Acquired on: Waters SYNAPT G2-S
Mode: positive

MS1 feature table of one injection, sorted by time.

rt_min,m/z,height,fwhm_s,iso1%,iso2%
13.93,286.904,5.2e2,5,-,-
13.93,336.992,4.8e2,14,-,-
13.93,365.790,7.4e2,5,-,-
13.93,344.269,6.4e2,11,-,-
13.93,251.062,5.0e2,6,-,-
13.93,209.146,3.8e2,8,-,-
13.95,493.907,5.9e2,2,-,-
13.95,314.920,4.9e2,5,-,-
13.96,272.222,5.9e2,5,-,-
13.97,387.335,3.8e2,8,-,-
13.97,214.084,7.4e2,6,-,-
13.97,345.211,4.9e2,1,-,-
13.97,472.888,4.1e2,2,-,-
13.97,387.306,4.7e2,5,-,-
13.97,290.709,4.1e2,4,-,-
13.98,401.674,5.8e2,20,-,-
13.98,410.261,5.6e2,4,-,-
13.98,295.121,5.0e2,3,-,-
13.98,383.216,5.5e2,3,-,-
13.98,444.379,4.4e2,7,-,-
13.98,279.710,4.3e2,6,-,-
13.98,179.114,4.2e2,6,-,-
13.99,513.367,6.0e2,20,-,-
13.99,322.749,5.3e2,15,-,-
13.99,372.304,4.6e2,6,-,-
13.99,342.214,3.9e2,6,-,-
14.04,227.157,8.1e2,11,-,-
14.04,372.983,6.8e2,6,43,-
14.06,270.197,7.0e2,5,-,-
14.06,314.917,3.9e2,7,-,-
14.06,280.127,3.8e2,6,-,-
14.07,237.059,7.0e2,7,-,-
14.07,233.007,5.0e2,9,-,-
14.07,364.174,4.6e2,24,-,-
14.07,400.997,4.1e2,12,-,-
14.07,389.207,4.1e2,4,-,-
14.08,394.990,4.7e2,16,-,-
14.08,350.102,4.3e2,6,-,-
14.08,493.912,4.1e2,4,-,-
14.08,251.028,3.9e2,11,-,-
14.10,407.815,5.5e2,4,-,-
14.10,257.876,4.9e2,11,-,-
14.10,256.956,4.0e2,15,-,-
14.10,377.793,3.9e2,2,-,-
14.10,300.922,5.7e2,4,-,-
14.10,337.091,4.4e2,19,-,-
14.10,131.050,4.0e2,10,-,-
14.10,213.089,5.8e2,5,-,-
14.10,343.613,4.1e2,4,-,-
14.11,133.029,7.9e2,5,-,-
14.11,251.063,5.0e2,7,-,-
14.11,430.030,4.2e2,9,-,-
14.13,385.791,6.2e2,5,-,-
14.13,194.973,5.1e2,8,-,-
14.13,354.215,4.3e2,4,-,-
14.13,365.209,7.0e2,5,-,-
14.13,299.170,6.6e2,27,-,-
14.13,389.205,5.2e2,20,-,-
14.13,355.267,5.0e2,3,-,-
14.13,278.195,4.8e2,10,-,-
14.13,282.145,4.3e2,5,-,-
14.13,475.192,3.8e2,15,-,-
14.14,262.050,5.7e2,3,-,-
14.15,301.249,6.2e2,10,-,-
14.15,363.266,3.9e2,3,-,-
14.15,232.044,7.7e2,4,-,-
14.15,269.190,5.0e2,3,-,-
14.15,430.371,4.3e2,2,-,-
14.15,216.212,4.0e2,1,-,-
14.15,81.069,6.5e2,35,-,-
14.15,363.191,6.4e2,19,-,-
14.15,291.716,5.0e2,8,-,-
14.16,290.709,3.8e2,10,-,-
14.18,426.255,4.1e2,6,-,-
14.18,416.024,4.0e2,7,-,-
14.19,401.344,7.4e2,6,-,-
14.19,406.138,4.2e2,20,-,-
14.20,451.369,6.6e2,4,-,-
14.20,311.038,5.2e2,7,-,-
14.20,130.131,7.6e2,14,-,-
14.20,415.689,6.5e2,9,-,-
14.20,410.261,5.5e2,8,-,-
14.20,401.336,4.6e2,8,-,-
14.20,267.129,4.1e2,7,-,-
14.20,358.970,3.9e2,3,-,-
14.20,205.636,3.8e2,7,-,-
14.20,365.206,6.5e2,13,-,-
14.20,472.380,4.9e2,2,-,-
14.21,251.066,5.5e2,5,-,-
14.21,132.014,4.6e2,19,-,-
14.23,321.234,7.8e2,10,-,-
14.23,79.984,4.2e2,15,-,-
14.28,387.312,5.3e2,6,-,-
14.28,343.254,4.4e2,11,-,-
14.29,407.316,4.6e2,11,-,-
14.29,301.231,4.6e2,12,-,-
14.30,342.210,6.4e2,11,-,-
14.30,270.194,5.2e2,7,-,-
14.30,269.190,4.0e2,4,-,-
14.31,147.044,5.6e2,26,-,-
14.31,428.059,5.1e2,6,-,-
14.31,255.026,4.1e2,10,-,-
14.31,430.349,3.8e2,10,-,-
14.32,71.049,6.8e2,6,-,-
14.32,295.121,4.7e2,24,-,-
14.32,365.790,5.1e2,14,-,-
14.32,249.178,4.0e2,17,-,-
14.32,325.188,4.0e2,7,-,-
14.33,257.691,7.0e2,5,-,-
14.33,233.238,5.1e2,11,-,-
14.33,202.083,4.4e2,16,-,-
14.36,415.343,5.9e2,7,-,-
14.36,445.068,4.1e2,12,-,-
14.36,385.250,3.9e2,14,-,-
14.36,373.315,3.9e2,5,-,-
14.36,429.102,6.5e2,6,-,-
14.36,312.229,5.8e2,12,-,-
14.37,236.171,7.7e2,3,-,-
14.37,299.714,5.9e2,5,-,-
14.37,301.584,5.6e2,5,-,-
14.37,270.199,5.5e2,6,-,-
14.37,237.060,5.1e2,4,-,-
14.37,213.088,4.8e2,3,-,-
14.37,453.304,3.9e2,11,-,-
14.38,324.174,4.3e2,6,-,-
14.38,408.831,3.8e2,19,-,-
14.40,272.558,4.3e2,15,-,-
14.41,364.174,4.6e2,39,-,-
14.41,430.355,4.5e2,5,-,-
14.41,444.374,3.9e2,9,-,-
14.41,259.250,3.8e2,4,-,-
14.42,407.316,6.4e2,3,-,-
14.42,344.270,5.7e2,20,-,-
14.42,342.212,5.0e2,14,-,-
14.42,410.262,5.1e2,10,-,-
14.42,428.832,4.7e2,6,42,-
14.42,343.946,4.8e2,3,-,-
14.42,177.071,4.0e2,18,-,-
14.43,364.278,6.9e2,11,-,-
14.43,416.022,5.1e2,10,-,-
14.43,430.035,4.5e2,17,-,-
14.45,213.091,6.3e2,22,-,-
14.49,387.332,4.7e2,14,-,-
14.50,333.321,6.5e2,4,-,-
14.50,280.110,5.4e2,15,-,-
14.50,161.048,4.4e2,7,-,-
14.50,205.636,3.8e2,6,-,-
14.51,336.992,4.5e2,7,-,-
14.51,493.909,4.1e2,10,-,-
14.52,329.266,5.0e2,6,-,-
14.53,322.751,6.2e2,12,-,-
14.53,233.095,5.5e2,13,-,-
14.53,472.388,5.3e2,13,-,-
14.53,342.208,5.1e2,10,-,-
14.53,412.096,4.0e2,29,-,-
14.53,301.254,7.5e2,4,-,-
14.53,270.196,6.3e2,17,-,-
14.53,365.207,6.3e2,5,-,-
14.53,178.054,4.8e2,8,-,-
14.53,394.988,4.2e2,28,-,-
14.54,301.229,6.4e2,3,-,-
14.55,407.313,7.7e2,8,33,-
14.55,321.233,6.7e2,10,-,-
14.55,401.677,6.2e2,3,-,-
14.55,357.961,4.9e2,4,-,-
14.55,330.277,4.7e2,5,-,-
14.55,338.165,5.6e2,3,-,-
14.55,238.018,4.7e2,10,-,-
14.57,299.173,4.6e2,9,-,-
14.57,223.040,4.6e2,2,-,-
14.57,216.211,3.9e2,5,-,-
14.58,137.004,7.2e2,8,-,-
14.58,314.920,6.2e2,5,-,-
14.58,386.984,5.6e2,2,-,-
14.58,387.311,4.4e2,10,-,-
14.58,113.106,6.6e2,14,-,-
14.58,381.200,5.6e2,13,-,-
14.58,309.085,5.3e2,5,-,-
14.58,336.991,4.3e2,7,-,-
14.58,171.156,4.2e2,6,-,-
14.59,239.012,4.3e2,6,-,-
14.59,332.150,3.9e2,4,-,-
14.60,329.265,5.1e2,10,55,-
14.60,161.049,4.9e2,8,-,-
14.60,365.793,4.5e2,6,-,-
14.60,377.203,4.3e2,16,-,-
14.61,298.138,5.4e2,5,-,-
14.61,334.755,5.4e2,8,-,-
14.61,355.268,4.2e2,12,-,-
14.61,218.646,3.9e2,3,-,-
14.61,347.171,3.8e2,3,-,-
14.64,372.981,7.7e2,5,59,-
14.64,372.307,5.8e2,3,-,-
14.64,385.797,4.4e2,4,-,-
14.64,93.000,4.3e2,5,-,-
14.64,161.058,3.8e2,12,-,-
14.65,342.209,5.5e2,4,-,-
14.65,214.150,5.0e2,7,-,-
14.65,325.184,4.8e2,11,-,-
14.65,451.371,4.6e2,5,-,-
14.67,344.625,3.8e2,6,-,-
14.71,347.167,5.0e2,8,-,-
14.71,301.231,3.8e2,5,-,-
14.74,429.849,7.0e2,9,-,-
14.74,251.066,5.7e2,5,-,-
14.74,401.341,8.0e2,5,51,-
14.74,342.753,7.9e2,7,31,-
14.74,301.253,7.8e2,5,-,-
14.74,248.678,7.5e2,7,-,-
14.74,257.123,7.2e2,13,-,-
14.75,237.058,8.0e2,4,-,-
14.75,161.047,4.7e2,7,-,-
14.75,472.384,4.5e2,2,84,-
14.75,430.367,5.6e2,6,-,-
14.75,444.383,4.9e2,3,-,-
14.76,386.995,7.7e2,2,-,-
14.76,337.088,6.7e2,5,-,-
14.76,177.070,4.3e2,27,-,-
14.76,349.097,6.8e2,6,-,-
14.76,187.626,5.0e2,3,-,-
14.78,358.637,7.7e2,10,-,-
14.78,314.921,6.0e2,5,-,-
14.78,257.876,4.7e2,18,-,-
14.79,387.329,7.8e2,4,-,-
14.79,329.944,7.8e2,8,-,-
14.79,299.714,5.5e2,9,-,-
14.80,257.691,6.9e2,5,-,-
14.80,415.685,6.7e2,14,-,-
14.81,343.613,4.3e2,9,-,-
14.81,357.960,6.2e2,4,-,-
14.81,401.674,4.8e2,4,-,-
14.81,214.149,4.7e2,6,-,-
14.81,408.830,4.0e2,6,-,-
14.84,301.249,5.5e2,6,-,-
14.84,337.083,5.3e2,4,-,-
14.84,428.291,4.8e2,6,-,-
14.84,323.169,3.8e2,13,-,-
14.86,416.026,4.2e2,3,-,-
14.88,401.346,5.7e2,7,-,-
14.88,387.334,4.5e2,8,-,-
14.88,239.106,4.3e2,13,-,-
14.91,214.997,4.1e2,12,-,-
14.91,450.859,4.0e2,7,-,-
14.91,385.250,4.0e2,25,-,-
14.94,407.313,6.5e2,18,-,-
14.95,363.192,4.2e2,6,-,-
14.95,205.637,4.1e2,22,-,-
14.96,161.048,5.0e2,8,-,-
14.96,343.952,7.5e2,7,-,-
14.96,230.176,5.3e2,4,-,-
14.96,256.956,4.1e2,11,-,-
14.99,337.085,7.9e2,8,-,-
14.99,367.225,6.0e2,3,-,-
14.99,340.181,3.9e2,5,-,-
15.00,381.200,8.1e2,17,-,-
15.00,344.270,6.3e2,15,-,-
15.00,272.223,4.4e2,6,-,-
15.00,259.252,4.1e2,12,-,-
15.00,453.300,4.0e2,10,-,-
15.00,377.207,3.9e2,11,-,-
15.00,233.008,5.6e2,2,-,-
15.00,280.111,4.2e2,26,-,-
15.00,401.678,3.8e2,5,-,-
15.00,158.992,3.8e2,18,-,-
15.01,429.104,6.3e2,2,-,-
15.01,272.556,3.8e2,11,-,-
15.01,450.871,6.5e2,9,85,-
15.01,449.180,4.3e2,5,-,-
15.01,282.146,4.2e2,11,-,-
15.02,213.090,7.0e2,5,-,-
15.02,453.304,4.0e2,4,-,-
15.03,444.379,4.5e2,4,-,-
15.03,251.071,4.0e2,4,-,-
15.03,337.078,3.9e2,3,-,-
15.03,387.310,5.7e2,4,-,-
15.03,147.044,5.4e2,7,-,-
15.03,429.335,4.0e2,4,-,-
15.03,386.295,3.9e2,4,-,-
15.03,416.022,3.9e2,11,-,-
15.03,330.281,3.8e2,3,-,-
15.04,372.306,4.4e2,3,-,-
15.04,333.749,3.8e2,6,-,-
15.06,363.194,6.2e2,4,-,-
15.06,233.007,5.0e2,2,-,-
15.06,347.166,3.8e2,7,-,-
15.07,363.191,6.3e2,10,-,-
15.07,257.691,6.2e2,8,-,-
15.07,342.210,5.9e2,8,-,-
15.07,401.338,5.8e2,5,-,-
15.07,409.042,4.3e2,2,-,-
15.07,333.322,4.2e2,17,-,-
15.07,278.196,3.9e2,7,-,-
15.07,367.222,7.8e2,30,-,-
15.07,233.097,5.2e2,14,-,-
15.07,251.065,4.8e2,3,-,-
15.07,233.009,4.6e2,7,-,-
15.08,472.390,5.2e2,5,-,-
15.08,407.319,4.1e2,5,-,-
15.08,196.140,3.8e2,7,-,-
15.09,386.805,6.3e2,6,-,-
15.09,308.152,4.8e2,36,-,-
15.09,364.278,4.5e2,10,-,-
15.11,329.266,4.8e2,7,-,-
15.14,386.995,7.1e2,10,-,-
15.14,301.253,4.7e2,5,-,-
15.14,407.309,3.8e2,7,-,-
15.16,101.004,5.2e2,12,-,-
15.16,322.750,6.4e2,10,-,-
15.16,270.195,3.9e2,9,-,-
15.16,132.013,3.9e2,11,-,-
15.18,513.367,6.4e2,7,-,-
15.18,342.207,4.4e2,6,-,-
15.18,132.015,6.2e2,6,-,-
15.18,270.197,5.7e2,4,-,-
15.18,386.650,4.3e2,3,-,-
15.19,286.569,6.6e2,15,64,-
15.19,429.850,6.1e2,6,-,-
15.19,299.170,5.7e2,9,-,-
15.19,407.314,5.3e2,8,-,-
15.20,358.305,6.6e2,18,-,-
15.20,365.202,5.6e2,2,-,-
15.20,387.311,3.8e2,3,-,-
15.21,194.972,6.9e2,8,-,-
15.21,342.754,6.8e2,5,-,-
15.21,415.688,6.9e2,2,-,-
15.21,136.011,6.6e2,4,-,-
15.21,408.831,4.0e2,3,-,-
15.22,301.229,4.4e2,2,-,-
15.23,401.675,4.8e2,3,-,-
15.24,311.036,6.3e2,4,-,-
15.24,322.748,6.2e2,3,-,-
15.24,240.164,4.8e2,5,-,-
15.24,313.240,4.5e2,5,-,-
15.25,385.793,6.3e2,4,-,-
15.25,394.990,5.3e2,6,-,-
15.25,410.261,5.1e2,15,-,-
15.25,314.920,4.2e2,2,-,-
15.25,357.960,3.9e2,5,-,-
15.25,333.320,6.0e2,3,-,-
15.25,329.266,5.4e2,4,-,-
15.25,259.249,4.5e2,3,-,-
15.25,430.035,4.4e2,12,-,-
15.25,415.691,4.4e2,3,92,-
15.25,365.790,3.9e2,9,-,-
15.28,301.249,6.1e2,4,-,-
15.30,133.029,7.6e2,14,-,-
15.30,286.903,6.6e2,4,-,-
15.30,301.231,5.5e2,9,-,-
15.30,329.601,4.8e2,4,-,-
15.30,513.364,4.8e2,9,-,-
15.30,251.066,4.2e2,12,-,-
15.36,314.920,4.6e2,6,-,-
15.36,338.165,4.2e2,6,-,-
15.36,364.176,4.8e2,28,-,-
15.36,412.093,4.4e2,4,-,-
15.38,344.291,6.4e2,9,-,-
15.38,286.567,6.0e2,15,-,-
15.38,343.614,4.9e2,2,-,-
15.38,445.066,4.5e2,7,-,-
15.39,227.158,6.7e2,6,-,-
15.39,367.218,5.9e2,4,-,-
15.39,401.680,5.0e2,6,-,-
15.40,248.679,6.8e2,5,-,-
15.40,322.751,4.7e2,10,-,-
15.41,218.644,3.8e2,10,-,-
15.41,386.993,7.5e2,11,-,-
15.41,283.138,3.8e2,4,-,-
15.42,251.027,5.6e2,2,-,-
15.42,62.990,4.2e2,4,-,-
15.42,364.273,7.6e2,8,33,-
15.42,408.331,7.4e2,3,-,-
15.44,450.868,7.6e2,27,-,-
15.44,372.985,7.5e2,6,34,-
15.44,201.070,4.5e2,6,-,-
15.45,372.649,6.2e2,11,-,-
15.45,238.017,5.3e2,18,-,-
15.45,389.206,4.9e2,12,-,-
15.45,136.012,4.8e2,6,-,-
15.45,227.160,4.2e2,5,-,-
15.45,299.170,5.1e2,17,-,-
15.45,312.230,4.2e2,5,-,-
15.48,295.125,3.9e2,5,-,-
15.48,416.022,3.9e2,8,-,-
15.48,334.757,3.8e2,6,-,-
15.48,300.921,5.1e2,5,-,-
15.48,387.314,4.2e2,3,-,-
15.50,262.053,6.2e2,18,-,-
15.50,342.211,5.8e2,11,-,-
15.50,213.090,6.1e2,11,-,-
15.50,344.269,4.5e2,8,-,-
15.51,286.571,5.9e2,14,-,-
15.51,255.026,4.0e2,8,-,-
15.51,317.074,3.9e2,8,-,-
15.52,385.796,5.8e2,4,-,-
15.52,401.345,5.6e2,1,-,-
15.52,333.748,5.6e2,2,-,-
15.52,428.832,5.5e2,2,-,-
15.52,239.013,4.4e2,2,-,-
15.52,113.949,4.0e2,2,-,-
15.52,342.753,6.7e2,3,-,-
